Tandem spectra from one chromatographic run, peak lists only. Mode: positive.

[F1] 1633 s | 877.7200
strong (>30%): 597.3860 621.3826
medium (5-30%): 575.3661 595.3837 598.3786 599.3913 622.3418 623.3845 859.6567
weak (<5%): 577.4229

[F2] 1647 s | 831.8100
strong (>30%): 524.4548 525.4418 571.5558 572.4996
medium (5-30%): 523.4915 570.5137 814.7441

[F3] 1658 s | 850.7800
strong (>30%): 551.4083 552.4141 553.3951 576.4120 577.3949
medium (5-30%): 549.3787 550.4164 575.4377 578.4030 579.4060 833.6351
weak (<5%): 605.4227

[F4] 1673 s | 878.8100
strong (>30%): 577.5632 578.5618 579.5068 604.5540 605.5187
medium (5-30%): 603.5514 861.7747

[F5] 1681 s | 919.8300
strong (>30%): 901.0259 901.8271
medium (5-30%): 529.4422 575.6441 577.5374 578.3749 581.5660 593.7314 603.5683 606.6149 618.5153 619.5417 620.5847 631.2495 636.6835 637.4166 639.1587 665.5272 698.0206 734.5513 761.1498 789.3389 814.1071 831.6152 832.8781 853.4690 859.8831 861.1893 861.9207 865.8210 872.7871 874.9563 883.8091 884.7831 887.4826 902.6965

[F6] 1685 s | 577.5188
strong (>30%): 239.1633 265.2068 577.5118
medium (5-30%): 123.1164 135.0122 137.0240 149.0678 151.0587 163.0689 165.1035 247.2017 313.2329 321.2650 503.4504 559.4210
weak (<5%): 121.0714 221.2309

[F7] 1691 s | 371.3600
strong (>30%): 134.9964 146.9908 147.9994 161.0302 162.0549 189.0826 190.0775 204.1084 216.0987 230.1286 234.1501 243.1044 244.1510 245.2109 258.1357 259.1467 260.1562 274.1534 288.1769
medium (5-30%): 136.0918 149.0331 150.0095 163.0184 175.0704 176.0650 203.1218 215.0894 217.0955 218.1030 220.1287 248.1521 257.1674 261.1471 273.1873 287.1457 314.2578

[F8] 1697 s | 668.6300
strong (>30%): 369.3103 370.2913 371.2777
medium (5-30%): 651.5098

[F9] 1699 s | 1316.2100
strong (>30%): 1297.8553
medium (5-30%): 870.5849 963.1786 1212.5293 1226.0558 1227.9202 1241.9998 1248.9407 1255.2195 1259.8340 1272.9824 1278.1740 1279.1234 1280.4230 1284.2384 1299.1311 1302.0464
weak (<5%): 676.6854 1091.0300 1105.9285 1126.1832 1215.9332 1256.8876 1259.1689 1274.1263

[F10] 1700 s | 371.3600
strong (>30%): 135.0273 136.0342 147.0874 148.1015 161.1001 162.0928 190.1575 204.1635 216.1759 230.2269 234.2471 243.2217 244.2433 245.2584 258.2323 259.2425 260.2555 274.3034 288.2700
medium (5-30%): 149.1030 163.1243 175.1136 176.1269 189.1768 203.1974 205.1527 215.1387 217.1556 220.1935 233.2049 248.2246 257.2093 261.2473 273.2909 287.3174 289.2867

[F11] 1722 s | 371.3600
strong (>30%): 135.0382 147.0450 161.0986 162.1083 204.1653 216.1826 230.1838 234.2046 243.2027 244.1960 258.2421 259.2336 260.2227 274.2767 288.2670
medium (5-30%): 136.0205 148.0473 149.0709 150.1152 163.1172 175.0998 176.0824 189.1554 190.1714 203.1700 206.1572 215.1812 220.1907 233.2466 245.2308 248.2376 257.2415 261.2418 273.2979 286.2614 314.3040

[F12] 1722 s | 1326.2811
strong (>30%): 1005.7124 1097.2844 1194.0876 1252.0114 1271.7878 1278.4762 1279.6077 1290.2178 1293.1359 1296.1074 1307.3473 1308.2343 1309.1709
medium (5-30%): 417.3380 619.5844 674.7770 883.6064 945.0268 991.8799 998.8015 1007.6248 1043.1842 1123.8875 1162.1342 1237.2549 1243.0947 1265.8090 1266.8756 1268.4590 1273.2904 1277.2629 1280.3268 1281.1235 1283.1339 1291.1533 1309.9938

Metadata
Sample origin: Homo sapiens
Mass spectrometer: LTQ Velos ETD
Method: LC-MS/MS lipidomics, positive mode
Material: blood plasma
Clinical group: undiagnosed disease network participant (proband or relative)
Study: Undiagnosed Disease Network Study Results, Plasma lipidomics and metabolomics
